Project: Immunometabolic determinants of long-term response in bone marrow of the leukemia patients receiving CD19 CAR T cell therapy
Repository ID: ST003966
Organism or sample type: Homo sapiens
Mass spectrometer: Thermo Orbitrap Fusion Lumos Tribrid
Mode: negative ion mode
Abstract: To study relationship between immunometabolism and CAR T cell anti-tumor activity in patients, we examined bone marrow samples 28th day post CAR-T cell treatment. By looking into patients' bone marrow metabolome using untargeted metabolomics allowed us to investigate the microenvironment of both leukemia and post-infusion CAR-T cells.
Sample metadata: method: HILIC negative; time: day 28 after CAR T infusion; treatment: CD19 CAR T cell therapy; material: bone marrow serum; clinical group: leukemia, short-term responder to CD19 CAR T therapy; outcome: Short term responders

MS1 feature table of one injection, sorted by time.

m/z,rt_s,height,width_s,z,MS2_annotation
255.233,3,1.6e7,4,1,
283.264,4,2.1e7,6,1,
119.017,6,1.5e6,48,-,
89.025,9,2.4e6,2,-,C3H5O3-
141.017,13,2.8e6,48,-,
112.986,31,1.3e7,43,-,
288.996,34,2.8e6,48,-,
498.931,43,8.0e6,3,1,
398.937,43,4.0e6,3,1,
298.943,43,3.2e7,3,1,
116.928,43,8.5e6,48,-,
311.169,43,5.3e6,48,1,C17H27O3S-
293.176,43,4.1e6,47,1,C17H25O4-
325.184,44,4.2e6,48,1,C18H29O3S-
339.200,44,2.1e6,48,1,
297.153,44,2.0e6,48,-,C16H25O3S-
244.908,44,1.5e7,3,1,
309.877,44,4.2e6,3,1,
307.879,44,3.1e6,3,1,
248.902,45,4.8e6,3,1,
377.179,45,4.5e6,3,1,
310.838,45,3.7e6,3,1,
266.888,45,3.4e6,3,1,
220.941,45,3.3e6,3,1,C7H3Cl2O4-
264.891,45,2.7e6,3,1,
495.315,45,2.1e6,3,1,
308.840,45,2.0e6,3,1,
112.986,46,1.1e7,14,-,
509.331,46,3.6e6,2,1,
269.012,46,3.0e6,3,1,
259.028,46,2.7e7,3,1,C10H11O6S-
217.017,46,1.3e7,3,1,C8H9O5S-
229.018,46,7.5e6,3,1,C9H9O5S-
257.012,46,3.9e6,4,1,C10H9O6S-
179.071,46,1.8e6,3,1,
98.956,46,1.4e6,3,-,
218.997,47,1.4e7,3,1,
215.002,47,9.3e6,3,1,C8H7O5S-
437.055,47,6.2e6,2,1,C19H17O10S-
273.007,47,2.7e6,5,1,C10H9O7S-
245.012,47,1.9e6,6,1,
204.981,48,3.2e7,4,1,
203.002,48,2.6e7,6,1,C7H7O5S-
242.997,48,9.1e6,3,1,C9H7O6S-
368.976,48,4.8e6,2,1,
227.038,48,4.7e6,3,1,C10H11O4S-
435.958,48,2.4e6,2,-,
229.054,48,2.4e6,3,1,
412.967,48,2.3e6,2,-,
278.916,48,1.5e6,3,-,
230.997,48,7.2e7,3,1,C8H7O6S-
151.040,48,4.9e6,3,1,
188.986,49,1.0e8,3,1,C6H5O5S-
213.023,49,6.5e7,3,1,C9H9O4S-
109.029,49,4.6e6,3,1,C6H5O2-
133.066,49,2.7e6,3,-,
393.174,49,2.5e6,2,1,
199.007,49,4.4e7,2,1,C8H7O4S-
283.028,49,5.1e6,3,1,C12H11O6S-
349.003,49,4.1e6,2,-,
378.102,49,3.8e6,3,1,C18H20NO6S-
119.050,49,2.9e6,2,-,
240.981,50,8.1e6,2,1,
352.086,50,7.1e6,2,1,C16H18NO6S-
345.244,50,7.1e6,2,1,
201.023,50,5.7e6,2,-,
473.283,50,5.6e6,2,1,
254.013,50,1.6e6,2,-,
243.033,50,1.0e8,2,1,C10H11O5S-
341.212,50,4.9e6,2,1,
343.228,50,2.8e6,2,1,
211.997,50,1.9e6,2,-,
187.007,51,5.2e8,2,1,C7H7O4S-
107.050,51,1.1e7,2,1,C7H7O-
79.957,51,1.0e7,3,-,
179.883,51,3.1e6,7,-,
382.988,51,1.4e6,7,-,
172.991,52,9.1e8,2,1,
93.035,52,3.6e7,3,1,
465.305,52,9.3e6,2,1,
252.948,52,2.0e6,2,-,
265.148,52,1.4e6,2,-,
346.990,52,1.4e6,2,-,
153.019,52,1.7e7,2,1,
275.023,52,3.2e6,3,-,C10H11O7S-
333.008,52,1.5e6,2,-,
479.284,53,3.7e6,2,1,
157.901,53,3.1e6,3,-,
245.049,54,5.2e7,2,1,C10H13O5S-
204.946,54,2.4e6,2,-,
206.944,54,1.6e6,2,-,
165.041,54,1.7e6,5,-,
339.200,56,1.3e7,3,1,
313.079,56,1.6e6,2,1,
325.184,56,2.9e7,3,1,
381.374,56,7.0e6,2,1,
427.216,56,6.4e6,2,1,
395.390,56,5.0e6,2,1,
393.374,56,4.7e6,2,-,
479.284,56,1.9e6,2,1,
239.060,57,9.4e7,2,-,
223.028,57,8.0e7,2,-,
311.169,57,4.2e7,3,1,C17H27O3S-
240.060,57,1.3e7,2,-,
224.028,57,1.0e7,2,-,
241.057,57,9.6e6,2,-,
374.245,57,8.8e6,2,-,
225.025,57,8.3e6,2,-,
353.343,57,6.2e6,2,-,
391.358,57,6.0e6,2,1,
367.358,57,3.6e6,2,-,
389.343,57,2.9e6,2,-,
379.358,57,2.9e6,2,-,
377.343,57,2.3e6,2,-,
445.354,57,1.5e6,3,-,
417.323,57,9.9e7,3,1,C23H45O6-
311.296,57,1.8e7,2,1,
297.153,57,1.8e7,2,1,C16H25O3S-
367.159,57,1.4e7,2,1,
365.343,57,8.6e6,2,-,
337.311,57,7.8e6,2,-,
433.369,57,4.9e6,3,1,
339.327,57,4.4e6,2,-,
435.385,57,3.4e6,3,1,
363.327,57,3.0e6,2,-,
351.327,57,2.2e6,2,-,
438.367,57,1.4e6,5,-,
283.264,58,1.6e8,2,1,
309.280,58,4.9e7,2,-,
331.264,58,3.2e7,2,1,
307.264,58,2.4e7,2,1,
415.307,58,1.7e7,3,1,
639.558,58,1.2e7,2,1,
423.385,58,1.1e7,2,1,
425.400,58,5.4e6,2,-,
397.333,58,5.1e6,2,-,
295.264,58,4.9e6,2,-,
357.280,58,3.5e6,2,-,
333.280,58,3.2e6,2,-,
393.278,58,2.7e6,2,-,
431.353,58,2.1e6,3,1,
377.200,58,1.9e6,2,-,
281.248,58,8.5e8,2,1,
327.233,58,3.0e8,2,1,FA 22:6; C22H32O2 [M-H]-
303.233,58,1.9e8,2,1,FA 20:4; C20H32O2 [M-H]-
329.249,58,7.9e7,2,1,C22H33O2-
389.291,58,6.6e7,3,1,
305.249,58,4.5e7,2,1,
411.385,58,4.4e7,2,1,
397.369,58,4.0e7,2,1,
369.174,58,3.4e7,3,1,
409.369,58,1.6e7,2,1,
421.369,58,1.2e7,2,1,
611.526,58,7.6e6,2,1,
637.542,58,7.2e6,2,1,
407.354,58,6.4e6,2,1,
413.364,58,6.2e6,2,-,
427.380,58,6.0e6,2,-,
269.249,58,4.3e6,3,1,
395.353,58,4.0e6,2,1,
635.527,58,2.6e6,2,-,
419.354,58,2.5e6,3,1,
613.541,58,2.1e6,3,-,
413.291,58,2.1e6,3,1,
437.400,58,2.0e6,2,-,
282.259,58,1.9e6,2,-,
70.313,58,1.7e6,2,-,
178.298,58,1.6e6,3,-,
279.233,59,8.6e8,2,1,
277.218,59,2.1e8,3,1,
255.233,59,9.5e7,3,1,
301.217,59,4.0e7,2,1,
609.511,59,6.0e6,2,-,
79.957,59,3.8e6,5,-,
441.359,59,2.7e6,2,1,
383.353,59,2.6e6,2,-,
365.247,59,2.4e6,3,-,
267.233,59,2.1e6,3,1,
311.259,59,1.5e6,3,-,
583.257,60,5.7e7,2,1,
253.217,60,1.7e7,2,1,
441.395,60,1.5e7,2,1,C27H53O4-
116.929,60,8.6e6,8,-,
439.380,60,5.8e6,3,1,
437.364,60,4.5e6,5,-,
561.488,60,4.1e6,2,1,
385.333,60,3.7e6,2,-,
447.312,60,3.7e6,2,1,
249.186,60,2.9e6,2,-,
345.207,60,2.9e6,2,-,
251.202,60,2.8e6,2,-,
551.468,60,2.7e6,3,1,
275.202,60,2.7e6,2,-,
285.124,60,2.5e6,2,-,
173.991,60,2.2e6,6,-,
299.202,60,2.0e6,2,-,
523.437,60,2.0e6,4,1,
453.395,60,1.9e6,3,-,
533.458,60,1.8e6,2,-,
213.998,60,1.7e6,5,-,
